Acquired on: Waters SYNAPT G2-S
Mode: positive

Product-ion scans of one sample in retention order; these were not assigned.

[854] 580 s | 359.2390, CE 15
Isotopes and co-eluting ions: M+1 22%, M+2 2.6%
[
> 200.869; 59
> 201.021; 76
> 219.245; 85
> 227.995; 47
> 248.786; 91
> 297.128; 56
> 306.139; 102
> 315.140; 65
> 315.147; 87
> 318.203; 73
> 341.381; 47
> 342.017; 59
> 359.241; 999
]

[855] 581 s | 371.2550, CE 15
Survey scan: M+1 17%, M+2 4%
[
> 114.104; 468
> 127.062; 843
> 128.064; 437
> 143.086; 780
> 175.109; 562
> 186.891; 999
> 187.100; 593
> 195.059; 780
> 232.810; 468
> 234.834; 749
> 252.888; 812
> 255.152; 593
> 264.263; 593
> 265.110; 500
> 270.154; 593
> 327.225; 718
> 328.225; 905
> 353.264; 624
> 357.189; 780
> 371.253; 500
]

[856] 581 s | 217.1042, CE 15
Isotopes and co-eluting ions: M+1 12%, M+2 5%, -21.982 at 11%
[
> 115.056; 476
> 130.065; 571
> 132.057; 975
> 132.084; 452
> 135.105; 428
> 143.071; 357
> 146.046; 428
> 151.033; 452
> 177.135; 357
> 178.134; 357
> 202.126; 500
> 217.105; 999
]

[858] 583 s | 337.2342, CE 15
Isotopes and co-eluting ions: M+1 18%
[
> 103.090; 366
> 139.073; 366
> 143.940; 285
> 166.966; 285
> 168.041; 259
> 187.149; 277
> 198.107; 268
> 200.863; 696
> 209.917; 303
> 238.791; 277
> 242.846; 464
> 256.236; 277
> 257.828; 259
> 275.122; 428
> 277.103; 294
> 277.754; 312
> 280.290; 437
> 287.273; 401
> 287.966; 375
> 290.977; 259
> 293.149; 330
> 337.234; 999
]

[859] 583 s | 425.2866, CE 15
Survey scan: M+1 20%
[
> 111.049; 91
> 119.054; 108
> 134.883; 72
> 191.022; 105
> 231.101; 67
> 237.985; 83
> 239.125; 183
> 258.897; 133
> 266.310; 47
> 266.978; 80
> 285.179; 158
> 301.137; 53
> 316.126; 116
> 342.062; 47
> 371.174; 64
> 385.178; 64
> 388.073; 86
> 394.233; 75
> 398.283; 53
> 405.667; 130
> 408.659; 67
> 425.289; 999
]

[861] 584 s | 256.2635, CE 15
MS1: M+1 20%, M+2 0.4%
[
> 103.092; 196
> 116.058; 215
> 123.089; 195
> 133.064; 190
> 154.078; 241
> 156.049; 170
> 159.102; 215
> 166.846; 698
> 170.084; 284
> 173.107; 178
> 174.859; 172
> 177.123; 224
> 183.063; 198
> 185.111; 301
> 185.130; 172
> 188.103; 215
> 199.129; 224
> 200.099; 336
> 202.110; 171
> 239.096; 198
> 240.117; 198
> 256.263; 999
]

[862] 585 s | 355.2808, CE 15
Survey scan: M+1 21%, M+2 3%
[
> 127.039; 7
> 157.102; 7
> 191.033; 8
> 224.070; 8
> 245.156; 9
> 255.870; 9
> 276.114; 14
> 287.784; 13
> 298.229; 15
> 338.255; 10
> 340.353; 9
> 350.779; 11
> 352.186; 7
> 355.283; 999
]

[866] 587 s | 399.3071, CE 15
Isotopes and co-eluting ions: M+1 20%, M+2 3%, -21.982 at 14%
[
> 162.952; 525
> 184.983; 269
> 217.982; 615
> 224.118; 295
> 232.812; 282
> 258.817; 282
> 265.275; 230
> 273.157; 230
> 283.265; 999
> 298.145; 230
> 344.138; 230
> 344.164; 243
> 358.251; 346
> 367.959; 269
> 381.095; 333
> 383.244; 269
> 385.340; 282
> 395.665; 205
> 396.109; 512
> 399.309; 890
]

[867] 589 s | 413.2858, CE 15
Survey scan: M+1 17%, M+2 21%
[
> 115.014; 307
> 168.965; 307
> 187.030; 269
> 194.963; 288
> 218.861; 346
> 233.083; 500
> 257.269; 269
> 301.141; 834
> 301.152; 399
> 326.969; 999
> 355.259; 500
> 368.231; 442
> 371.160; 442
> 371.243; 442
> 375.180; 557
]

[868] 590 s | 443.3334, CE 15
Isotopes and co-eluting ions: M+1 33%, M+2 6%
[
> 127.043; 161
> 133.084; 290
> 167.998; 471
> 174.938; 281
> 179.005; 172
> 184.891; 127
> 204.062; 635
> 207.033; 145
> 237.079; 390
> 237.168; 136
> 244.822; 154
> 252.877; 254
> 260.820; 145
> 288.915; 354
> 336.222; 209
> 356.802; 444
> 387.902; 181
> 443.334; 999
]

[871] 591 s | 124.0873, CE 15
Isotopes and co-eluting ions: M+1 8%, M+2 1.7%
[
> 114.834; 271
> 124.086; 999
> 124.089; 411
]

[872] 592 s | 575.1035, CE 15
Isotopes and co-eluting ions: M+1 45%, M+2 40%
[
> 184.978; 589
> 218.920; 509
> 227.204; 538
> 230.818; 461
> 233.268; 487
> 257.007; 538
> 258.301; 845
> 268.072; 510
> 278.108; 692
> 284.808; 640
> 395.716; 435
> 405.456; 487
> 416.290; 999
> 433.984; 487
> 446.397; 487
> 461.132; 640
> 479.109; 589
> 505.346; 487
> 508.365; 794
> 532.357; 589
> 552.087; 743
> 567.106; 487
]

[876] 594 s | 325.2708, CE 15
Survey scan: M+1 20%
[
> 108.842; 153
> 110.067; 153
> 137.068; 311
> 174.937; 227
> 217.883; 206
> 220.085; 163
> 230.762; 253
> 231.844; 258
> 243.733; 237
> 243.756; 174
> 251.128; 142
> 253.225; 158
> 257.252; 206
> 259.084; 311
> 276.060; 195
> 280.822; 195
> 280.903; 200
> 293.098; 232
> 298.835; 174
> 299.343; 248
> 322.366; 142
> 325.270; 999
]

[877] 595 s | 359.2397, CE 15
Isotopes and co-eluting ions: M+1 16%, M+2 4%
[
> 126.973; 37
> 149.026; 48
> 164.190; 31
> 182.077; 31
> 189.795; 28
> 189.991; 22
> 190.885; 69
> 208.071; 48
> 232.807; 21
> 236.294; 42
> 237.120; 49
> 241.096; 22
> 269.767; 27
> 288.191; 39
> 289.129; 22
> 298.236; 21
> 313.243; 21
> 325.806; 34
> 330.273; 43
> 359.241; 999
]

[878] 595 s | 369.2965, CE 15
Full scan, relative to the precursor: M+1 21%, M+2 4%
[
> 126.093; 62
> 184.888; 62
> 186.166; 124
> 193.082; 102
> 200.864; 66
> 227.142; 88
> 254.315; 80
> 324.138; 80
> 324.325; 221
> 328.016; 66
> 328.760; 71
> 328.907; 106
> 329.795; 62
> 348.758; 155
> 351.094; 80
> 369.298; 999
]

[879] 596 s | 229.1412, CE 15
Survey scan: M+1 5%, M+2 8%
[
> 105.960; 322
> 117.068; 368
> 118.044; 322
> 130.077; 660
> 135.023; 559
> 144.087; 525
> 146.094; 406
> 147.090; 339
> 148.075; 337
> 148.088; 474
> 149.069; 508
> 149.082; 711
> 154.065; 322
> 157.101; 508
> 159.103; 254
> 160.096; 474
> 173.110; 254
> 185.092; 999
> 189.121; 305
> 200.059; 305
> 201.139; 406
> 203.124; 336
]

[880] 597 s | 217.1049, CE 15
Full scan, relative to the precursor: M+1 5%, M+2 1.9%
[
> 106.042; 197
> 124.073; 276
> 133.049; 367
> 135.071; 263
> 142.060; 237
> 143.060; 263
> 144.076; 234
> 148.056; 289
> 149.023; 288
> 149.082; 237
> 161.132; 289
> 163.098; 999
> 174.113; 447
> 175.101; 184
> 176.085; 276
> 176.144; 315
> 177.047; 394
> 177.157; 263
> 180.116; 197
> 203.145; 197
> 215.081; 302
]

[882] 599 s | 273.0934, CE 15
[
> 108.086; 525
> 109.076; 643
> 131.070; 592
> 133.077; 457
> 146.095; 728
> 168.931; 558
> 173.109; 626
> 190.011; 474
> 199.117; 406
> 202.082; 558
> 206.130; 558
> 212.819; 440
> 216.194; 440
> 218.940; 643
> 219.068; 406
> 227.230; 474
> 240.162; 999
> 244.720; 525
> 245.733; 609
> 256.218; 440
> 266.250; 406
> 268.755; 813
]

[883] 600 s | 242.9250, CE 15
[
> 106.065; 869
> 124.095; 418
> 146.074; 618
> 147.090; 400
> 149.074; 272
> 154.049; 999
> 155.084; 291
> 170.058; 272
> 174.100; 708
> 184.113; 472
> 185.080; 272
> 185.106; 509
> 188.082; 472
> 200.105; 272
> 201.141; 400
> 210.855; 781
> 226.068; 400
]

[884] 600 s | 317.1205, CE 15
[
> 154.070; 166
> 176.062; 95
> 177.086; 75
> 179.020; 185
> 227.052; 90
> 249.946; 143
> 249.974; 247
> 259.098; 124
> 276.702; 90
> 277.188; 95
> 301.069; 143
> 312.336; 109
> 317.122; 999
]

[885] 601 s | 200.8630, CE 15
[
> 123.089; 416
> 145.072; 236
> 145.076; 880
> 146.094; 500
> 147.095; 941
> 149.108; 440
> 155.059; 721
> 158.059; 749
> 159.093; 721
> 160.096; 999
> 186.102; 416
> 188.097; 444
> 189.948; 555
]

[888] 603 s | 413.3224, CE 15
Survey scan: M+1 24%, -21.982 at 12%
[
> 115.917; 58
> 135.076; 40
> 142.879; 41
> 157.178; 36
> 178.004; 118
> 186.963; 42
> 188.961; 44
> 222.152; 36
> 228.246; 37
> 231.204; 36
> 237.261; 51
> 242.848; 36
> 267.252; 62
> 292.768; 44
> 293.166; 51
> 298.695; 34
> 300.916; 74
> 305.237; 47
> 324.379; 52
> 330.251; 37
> 357.855; 51
> 413.322; 999
]

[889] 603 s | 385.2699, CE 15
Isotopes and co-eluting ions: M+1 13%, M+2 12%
[
> 174.076; 354
> 181.100; 262
> 183.115; 308
> 184.884; 354
> 184.890; 999
> 202.886; 354
> 214.844; 308
> 242.072; 354
> 261.004; 416
> 310.874; 231
> 329.010; 369
> 343.124; 308
> 343.166; 723
> 344.908; 292
]

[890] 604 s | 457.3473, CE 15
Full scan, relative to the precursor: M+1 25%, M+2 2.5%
[
> 118.073; 103
> 151.943; 161
> 184.884; 130
> 184.888; 197
> 233.152; 166
> 246.122; 89
> 283.121; 78
> 284.129; 89
> 355.255; 188
> 358.111; 111
> 358.869; 116
> 360.323; 100
> 364.786; 282
> 365.731; 177
> 383.285; 122
> 390.116; 105
> 396.182; 127
> 433.469; 78
> 457.349; 999
]

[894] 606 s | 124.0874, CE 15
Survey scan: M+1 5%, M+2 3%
[
> 101.081; 315
> 105.903; 737
> 109.066; 462
> 112.132; 337
> 115.028; 360
> 117.957; 944
> 124.087; 999
]

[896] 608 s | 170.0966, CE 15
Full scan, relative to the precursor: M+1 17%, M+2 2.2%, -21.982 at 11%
[
> 115.054; 303
> 117.059; 250
> 124.080; 892
> 125.085; 392
> 143.072; 357
> 144.089; 464
> 151.052; 321
> 152.066; 999
> 153.069; 999
> 167.073; 392
]

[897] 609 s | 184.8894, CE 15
[
> 120.051; 999
> 128.063; 592
> 156.083; 851
> 169.087; 851
> 172.085; 592
> 181.084; 962
]

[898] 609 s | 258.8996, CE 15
[
> 130.065; 282
> 135.066; 307
> 138.086; 192
> 148.112; 256
> 149.113; 256
> 158.074; 307
> 164.131; 999
> 175.106; 192
> 176.049; 230
> 178.135; 230
> 201.125; 179
> 201.866; 179
> 202.129; 192
> 217.164; 179
> 245.129; 192
]

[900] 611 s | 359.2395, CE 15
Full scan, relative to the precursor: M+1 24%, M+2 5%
[
> 105.029; 87
> 114.108; 83
> 115.906; 57
> 136.114; 75
> 159.913; 73
> 163.896; 61
> 171.811; 75
> 181.001; 51
> 204.782; 63
> 207.040; 55
> 220.062; 81
> 221.852; 89
> 271.827; 134
> 283.804; 67
> 291.801; 93
> 303.958; 57
> 314.111; 55
> 322.931; 59
> 328.177; 75
> 349.135; 81
> 355.147; 57
> 359.240; 999
]

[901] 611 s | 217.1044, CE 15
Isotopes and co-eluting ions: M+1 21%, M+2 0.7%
[
> 106.064; 333
> 107.062; 415
> 115.053; 710
> 117.054; 615
> 128.030; 435
> 132.085; 599
> 132.103; 511
> 143.070; 647
> 143.075; 563
> 153.040; 400
> 155.070; 462
> 156.065; 644
> 160.114; 932
> 164.079; 311
> 169.096; 511
> 171.083; 999
> 177.113; 377
> 178.097; 644
> 204.830; 311
> 217.103; 511
]

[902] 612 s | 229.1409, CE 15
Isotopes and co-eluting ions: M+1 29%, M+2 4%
[
> 107.060; 612
> 123.093; 677
> 125.906; 516
> 127.007; 612
> 133.076; 709
> 133.102; 644
> 141.903; 709
> 146.071; 548
> 149.085; 539
> 151.040; 483
> 161.099; 898
> 174.129; 677
> 188.122; 483
> 201.049; 677
> 201.123; 999
> 203.135; 516
> 229.145; 870
]

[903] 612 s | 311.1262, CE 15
[
> 107.062; 999
> 119.085; 352
> 147.094; 571
> 176.001; 333
> 176.044; 714
> 185.108; 452
> 190.122; 357
> 200.071; 357
> 214.781; 428
> 226.134; 595
> 267.270; 856
> 294.016; 357
> 294.202; 500
> 308.031; 380
]

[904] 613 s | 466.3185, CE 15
[
> 112.893; 377
> 122.931; 414
> 126.131; 355
> 196.875; 355
> 316.759; 488
> 330.126; 422
> 330.906; 333
> 335.901; 355
> 362.766; 400
> 391.693; 333
> 405.173; 377
> 409.204; 333
> 428.967; 333
> 441.335; 999
]

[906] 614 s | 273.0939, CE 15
[
> 103.985; 580
> 127.880; 640
> 127.885; 600
> 144.080; 620
> 146.814; 560
> 148.115; 500
> 151.085; 999
> 169.934; 780
> 174.129; 820
> 182.106; 640
> 190.061; 940
> 195.204; 800
> 211.810; 520
> 215.092; 500
> 232.111; 848
> 232.122; 740
> 243.885; 660
> 245.201; 480
> 255.764; 680
> 263.245; 520
> 264.320; 880
> 264.769; 560
]

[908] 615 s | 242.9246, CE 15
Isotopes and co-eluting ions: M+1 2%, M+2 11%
[
> 108.055; 888
> 119.060; 599
> 135.089; 639
> 150.104; 999
> 161.112; 555
> 184.110; 644
> 185.174; 644
> 188.076; 599
> 202.041; 577
> 207.823; 555
> 215.113; 555
> 226.118; 799
]

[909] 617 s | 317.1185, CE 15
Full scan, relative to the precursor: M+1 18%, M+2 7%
[
> 109.099; 195
> 123.093; 426
> 138.095; 415
> 143.055; 208
> 143.087; 182
> 179.087; 195
> 184.889; 285
> 191.975; 337
> 219.149; 195
> 220.135; 610
> 238.103; 311
> 238.114; 571
> 241.111; 208
> 258.155; 337
> 265.138; 610
> 289.122; 195
> 317.119; 999
]

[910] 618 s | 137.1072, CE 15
[
> 109.069; 999
> 122.085; 377
]

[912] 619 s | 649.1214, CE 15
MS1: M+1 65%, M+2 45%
[
> 148.037; 540
> 176.057; 752
> 328.145; 470
> 394.714; 494
> 416.109; 623
> 430.398; 482
> 449.080; 576
> 458.952; 576
> 470.870; 964
> 472.001; 482
> 479.899; 517
> 488.125; 470
> 496.156; 787
> 501.278; 811
> 506.417; 494
> 506.579; 681
> 526.184; 952
> 540.988; 552
> 548.208; 529
> 608.495; 999
> 615.121; 599
> 637.182; 482
]

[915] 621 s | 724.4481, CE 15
[
> 106.949; 614
> 114.896; 442
> 373.209; 615
> 393.105; 461
> 418.690; 423
> 430.745; 461
> 436.874; 461
> 442.243; 384
> 452.958; 423
> 458.818; 500
> 488.184; 384
> 489.126; 500
> 491.744; 442
> 492.296; 999
> 522.011; 365
> 527.132; 634
> 594.686; 365
> 668.365; 903
> 681.413; 519
> 685.440; 403
> 702.029; 442
> 724.453; 653
]

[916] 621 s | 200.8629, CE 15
[
> 102.047; 390
> 113.963; 292
> 118.065; 740
> 122.005; 468
> 122.964; 409
> 146.095; 292
> 154.071; 487
> 157.062; 506
> 159.086; 722
> 159.091; 999
> 160.115; 526
> 161.074; 429
> 175.097; 974
> 184.074; 292
> 184.085; 545
> 186.115; 448
> 187.111; 662
> 197.765; 701
]

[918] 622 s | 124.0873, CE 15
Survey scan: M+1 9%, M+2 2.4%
[
> 101.991; 285
> 104.927; 306
> 106.919; 387
> 107.073; 999
> 107.090; 285
> 109.912; 347
> 110.097; 285
> 111.944; 591
> 114.877; 449
> 116.031; 347
> 117.144; 428
> 117.928; 387
> 124.089; 775
]

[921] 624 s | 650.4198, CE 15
[
> 102.032; 170
> 107.105; 182
> 184.889; 318
> 200.864; 352
> 208.815; 170
> 242.920; 250
> 242.932; 193
> 283.020; 295
> 368.095; 182
> 392.910; 307
> 394.710; 216
> 401.153; 204
> 406.867; 193
> 418.754; 284
> 447.291; 454
> 511.829; 182
> 520.556; 340
> 524.556; 568
> 535.318; 340
> 584.384; 999
> 599.931; 340
> 643.902; 375
]

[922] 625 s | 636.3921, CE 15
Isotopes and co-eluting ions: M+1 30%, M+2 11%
[
> 105.070; 196
> 213.998; 75
> 288.188; 141
> 335.253; 191
> 336.256; 80
> 345.982; 95
> 364.892; 105
> 388.798; 251
> 400.807; 95
> 415.345; 151
> 429.381; 115
> 463.307; 80
> 478.110; 146
> 481.078; 105
> 489.033; 115
> 522.368; 120
> 541.443; 166
> 544.345; 176
> 561.369; 105
> 574.826; 100
> 587.445; 85
> 636.392; 999
]

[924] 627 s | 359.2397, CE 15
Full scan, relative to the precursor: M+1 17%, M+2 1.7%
[
> 147.125; 230
> 147.142; 176
> 160.044; 294
> 163.924; 235
> 164.933; 208
> 182.077; 182
> 182.874; 380
> 190.081; 240
> 190.169; 166
> 190.827; 208
> 197.888; 187
> 242.853; 278
> 244.809; 187
> 251.949; 310
> 295.942; 182
> 300.936; 192
> 316.366; 342
> 322.125; 203
> 326.156; 171
> 344.151; 246
> 359.235; 999
> 359.245; 524
]

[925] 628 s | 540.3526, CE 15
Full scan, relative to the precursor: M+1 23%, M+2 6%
[
> 112.057; 87
> 120.975; 91
> 154.843; 124
> 185.139; 115
> 188.068; 83
> 200.862; 132
> 282.066; 103
> 284.047; 91
> 331.908; 116
> 339.226; 87
> 365.080; 91
> 368.150; 83
> 396.700; 120
> 405.010; 132
> 405.050; 132
> 436.773; 145
> 454.809; 145
> 460.455; 132
> 516.271; 91
> 526.141; 426
> 540.346; 522
> 540.358; 999
]

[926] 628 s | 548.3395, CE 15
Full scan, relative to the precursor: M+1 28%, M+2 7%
[
> 122.924; 328
> 124.923; 884
> 133.924; 557
> 174.056; 279
> 192.906; 311
> 200.865; 426
> 201.865; 295
> 216.919; 279
> 230.112; 508
> 273.079; 426
> 300.819; 311
> 344.130; 377
> 355.715; 360
> 376.015; 410
> 376.186; 279
> 388.125; 311
> 404.280; 377
> 414.279; 344
> 426.375; 410
> 453.818; 590
> 481.092; 328
> 504.241; 999
]

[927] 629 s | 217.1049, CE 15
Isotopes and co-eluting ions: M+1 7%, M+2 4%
[
> 132.082; 999
> 134.096; 304
> 136.021; 608
> 136.098; 304
> 137.094; 717
> 144.078; 739
> 148.115; 478
> 150.100; 760
> 152.035; 999
> 162.091; 427
> 164.112; 434
> 171.081; 304
> 173.113; 456
> 174.103; 608
> 179.093; 410
> 179.119; 494
> 198.112; 500
> 217.106; 771
]

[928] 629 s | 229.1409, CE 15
[
> 132.079; 241
> 145.076; 241
> 145.089; 482
> 146.095; 465
> 147.097; 344
> 148.085; 999
> 149.105; 379
> 160.091; 362
> 160.099; 431
> 161.094; 258
> 173.107; 396
> 175.109; 465
> 185.100; 258
> 186.101; 289
> 187.134; 672
> 189.133; 379
> 191.113; 310
> 193.107; 293
> 212.232; 310
]

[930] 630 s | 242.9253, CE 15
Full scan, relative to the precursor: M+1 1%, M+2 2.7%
[
> 101.122; 387
> 122.084; 338
> 126.016; 306
> 129.039; 322
> 130.004; 306
> 131.911; 387
> 133.161; 338
> 146.095; 419
> 156.843; 435
> 163.100; 500
> 164.824; 516
> 168.942; 370
> 186.080; 370
> 186.122; 322
> 186.890; 999
> 195.992; 370
> 201.154; 387
> 204.165; 322
> 226.078; 467
> 226.157; 338
> 229.764; 660
> 233.112; 419
]

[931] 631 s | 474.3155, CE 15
[
> 201.080; 481
> 202.861; 463
> 240.006; 518
> 244.100; 351
> 255.974; 462
> 266.728; 351
> 270.165; 351
> 292.124; 370
> 299.138; 331
> 335.994; 481
> 339.093; 351
> 339.957; 389
> 341.878; 537
> 393.070; 481
> 409.864; 611
> 411.310; 370
> 430.403; 611
> 432.935; 999
> 435.419; 518
> 444.014; 518
> 444.271; 740
> 461.345; 333
]

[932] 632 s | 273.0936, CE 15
[
> 117.045; 500
> 138.972; 899
> 148.083; 633
> 173.114; 866
> 175.016; 999
> 175.085; 800
> 180.078; 895
> 180.086; 922
> 182.093; 500
> 201.051; 566
> 206.128; 699
> 218.093; 633
> 246.136; 633
]

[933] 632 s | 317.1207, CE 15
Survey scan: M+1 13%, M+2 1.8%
[
> 134.082; 225
> 161.104; 257
> 173.133; 257
> 192.087; 197
> 192.217; 165
> 192.838; 385
> 197.095; 187
> 205.170; 148
> 219.147; 148
> 273.235; 187
> 301.095; 187
> 317.121; 999
]

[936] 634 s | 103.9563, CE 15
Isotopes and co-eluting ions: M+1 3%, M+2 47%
[
> 101.205; 797
> 102.043; 999
]

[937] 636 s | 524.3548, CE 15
[
> 114.895; 85
> 150.944; 95
> 209.168; 126
> 233.168; 111
> 252.874; 105
> 327.205; 95
> 387.718; 75
> 412.701; 85
> 439.312; 211
> 463.268; 146
> 501.128; 417
> 524.352; 999
]

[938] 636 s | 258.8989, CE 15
[
> 105.070; 932
> 106.078; 699
> 136.086; 932
> 148.077; 590
> 177.105; 533
> 185.120; 566
> 190.162; 733
> 200.120; 999
> 201.148; 661
> 216.125; 699
> 240.109; 599
]

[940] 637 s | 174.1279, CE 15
[
> 107.061; 188
> 119.062; 188
> 133.074; 278
> 134.085; 435
> 134.092; 305
> 147.064; 176
> 150.104; 200
> 158.096; 176
> 159.072; 976
> 159.093; 247
> 159.106; 658
> 160.087; 999
> 161.080; 247
]

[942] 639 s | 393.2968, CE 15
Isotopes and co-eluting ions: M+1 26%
[
> 100.119; 150
> 115.135; 173
> 120.969; 168
> 140.119; 128
> 176.070; 243
> 176.119; 173
> 254.988; 226
> 259.214; 159
> 269.050; 137
> 275.229; 173
> 283.702; 128
> 289.231; 212
> 298.175; 195
> 310.793; 226
> 313.369; 212
> 323.117; 181
> 328.816; 212
> 349.824; 128
> 366.188; 124
> 381.393; 159
> 386.010; 164
> 393.301; 999
]

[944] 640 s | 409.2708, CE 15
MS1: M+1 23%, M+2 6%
[
> 141.894; 380
> 145.108; 999
> 158.035; 384
> 199.985; 384
> 202.974; 442
> 216.069; 403
> 301.141; 365
> 316.866; 768
> 320.332; 442
> 360.360; 538
]

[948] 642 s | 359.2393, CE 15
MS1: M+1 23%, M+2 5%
[
> 130.080; 63
> 137.106; 55
> 139.825; 48
> 147.104; 48
> 150.007; 50
> 165.796; 45
> 174.796; 56
> 190.161; 48
> 199.808; 45
> 217.960; 76
> 228.798; 50
> 238.168; 76
> 239.143; 46
> 242.746; 41
> 278.790; 38
> 285.209; 43
> 290.909; 88
> 307.902; 43
> 317.288; 53
> 326.961; 40
> 336.688; 50
> 359.240; 999
]

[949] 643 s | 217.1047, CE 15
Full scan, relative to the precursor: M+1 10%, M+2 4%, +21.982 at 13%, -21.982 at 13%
[
> 107.062; 450
> 114.066; 404
> 115.058; 427
> 115.157; 470
> 122.953; 294
> 132.083; 294
> 133.014; 685
> 135.056; 331
> 144.075; 490
> 149.069; 313
> 159.090; 607
> 161.110; 783
> 173.080; 372
> 176.043; 705
> 177.137; 999
> 180.139; 294
> 187.101; 431
> 188.097; 353
> 198.103; 372
> 201.131; 294
> 202.079; 920
> 205.085; 411
]
